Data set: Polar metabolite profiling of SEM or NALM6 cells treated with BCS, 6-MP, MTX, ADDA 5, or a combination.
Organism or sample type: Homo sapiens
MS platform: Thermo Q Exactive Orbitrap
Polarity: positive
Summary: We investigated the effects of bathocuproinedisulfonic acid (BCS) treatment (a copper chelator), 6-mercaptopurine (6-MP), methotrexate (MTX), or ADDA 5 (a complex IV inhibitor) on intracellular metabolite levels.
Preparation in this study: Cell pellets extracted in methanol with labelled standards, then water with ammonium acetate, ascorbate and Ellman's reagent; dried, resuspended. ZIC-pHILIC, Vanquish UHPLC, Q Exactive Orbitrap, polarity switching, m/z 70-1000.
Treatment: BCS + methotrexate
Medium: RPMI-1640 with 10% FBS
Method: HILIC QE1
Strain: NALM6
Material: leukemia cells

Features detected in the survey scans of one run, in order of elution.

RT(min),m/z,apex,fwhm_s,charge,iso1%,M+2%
6.11,85.028,4.6e5,16,-,-,-
6.11,197.044,4.4e5,21,-,-,-
6.11,362.085,4.1e5,13,-,-,-
6.11,127.076,4.1e5,18,-,-,-
6.11,109.039,4.1e5,16,-,-,-
6.11,296.097,4.1e5,53,-,-,-
6.11,227.054,3.9e5,22,-,-,-
6.11,333.129,3.7e5,38,-,-,-
6.11,176.091,3.7e5,27,-,-,-
6.11,156.065,3.7e5,32,-,-,-
6.11,319.113,3.7e5,21,-,-,-
6.11,121.081,3.6e5,26,-,-,-
6.11,212.102,3.3e5,21,-,-,-
6.11,117.067,3.3e5,10,-,-,-
6.11,142.095,3.2e5,14,-,-,-
6.11,539.007,3.1e5,14,-,-,-
6.11,241.081,3.1e5,19,-,-,-
6.11,128.070,2.8e5,54,-,-,-
6.11,173.081,2.4e5,16,-,-,-
6.11,200.055,2.4e5,82,-,-,-
6.11,121.039,2.2e5,13,-,-,-
6.11,438.059,2.2e5,13,-,-,-
6.11,318.118,2.1e5,30,-,-,-
6.11,113.023,2.0e5,10,-,-,-
6.11,304.102,2.0e5,56,-,-,-
6.11,316.113,1.9e5,40,-,-,-
6.11,215.102,1.9e5,56,-,-,-
6.11,95.060,1.9e5,72,-,-,-
6.11,206.066,1.9e5,27,-,-,-
6.11,113.034,1.8e5,34,-,-,-
6.11,393.038,1.8e5,21,-,-,-
6.11,269.076,1.7e5,59,-,-,-
6.11,273.108,1.7e5,50,-,-,-
6.11,255.097,1.6e5,11,-,-,-
6.11,371.071,1.6e5,13,-,-,-
6.11,170.044,1.6e5,24,-,-,-
6.11,431.075,1.4e5,18,-,-,-
6.11,197.055,1.4e5,16,-,-,-
6.11,380.118,1.3e5,13,-,-,-
6.11,141.018,1.3e5,18,-,-,-
6.11,152.070,1.3e5,16,-,-,-
6.13,173.092,5.3e5,27,-,-,-
6.13,444.149,3.7e5,14,-,-,-
6.13,118.065,2.4e5,24,-,-,-
6.13,143.034,2.3e5,27,-,-,-
6.13,144.096,2.3e5,18,-,-,-
6.13,397.069,1.8e5,30,-,-,-
6.16,137.082,2.0e5,90,-,-,-
6.16,155.034,1.4e5,13,-,-,-
6.19,111.066,7.1e5,8,-,-,-
6.19,139.074,6.2e5,5,-,-,-
6.19,114.066,5.9e5,14,-,-,-
6.19,179.092,5.3e5,16,-,-,-
6.19,112.050,4.6e5,13,-,-,-
6.19,138.066,4.4e5,43,-,-,-
6.19,265.080,3.3e5,21,-,-,-
6.19,99.055,3.0e5,29,-,-,-
6.19,209.044,2.5e5,21,-,-,-
6.19,167.092,2.4e5,48,-,-,-
6.19,244.129,2.0e5,26,-,-,-
6.19,156.077,2.0e5,13,-,-,-
6.19,126.066,1.8e5,40,-,-,-
6.24,198.076,4.1e5,56,-,-,-
6.24,90.091,1.6e5,13,-,-,-
6.24,394.135,1.4e5,10,-,-,-
6.27,359.108,7.0e5,24,-,-,-
6.27,225.071,5.2e5,21,-,-,-
6.27,87.091,5.0e5,10,-,-,-
6.27,85.076,4.4e5,14,-,-,-
6.27,236.076,4.4e5,64,-,-,-
6.27,307.065,2.9e5,24,-,-,-
6.27,247.128,2.9e5,18,-,-,-
6.27,148.096,2.8e5,22,-,-,-
6.27,344.058,2.7e5,30,-,-,-
6.27,112.087,2.7e5,27,-,-,-
6.27,455.072,2.5e5,35,-,-,-
6.27,208.103,2.4e5,18,-,-,-
6.27,327.103,2.4e5,30,-,-,-
6.27,525.145,2.0e5,21,-,-,-
6.27,323.079,1.9e5,26,-,-,-
6.27,352.087,1.9e5,16,-,-,-
6.27,409.117,1.3e5,8,-,-,-
6.27,214.180,1.3e5,34,-,-,-
6.27,135.101,1.1e5,10,-,-,-
6.27,100.039,1.0e5,13,-,-,-
6.29,312.114,5.5e5,85,-,-,-
6.29,124.078,2.4e5,16,-,-,-
6.29,385.128,2.3e5,14,-,-,-
6.29,233.113,2.0e5,53,-,-,-
6.29,246.097,1.9e5,54,-,-,-
6.29,444.124,1.4e5,18,-,-,-
6.29,194.044,1.4e5,13,-,-,-
6.29,213.123,1.2e5,16,-,-,-
6.29,335.108,1.1e5,16,-,-,-
6.32,153.066,7.0e5,18,-,-,-
6.32,351.043,6.9e5,14,-,-,-
6.32,246.060,3.7e5,27,-,-,-
6.32,175.071,2.8e5,50,-,-,-
6.32,308.133,2.1e5,24,-,-,-
6.32,267.083,2.0e5,93,-,-,-
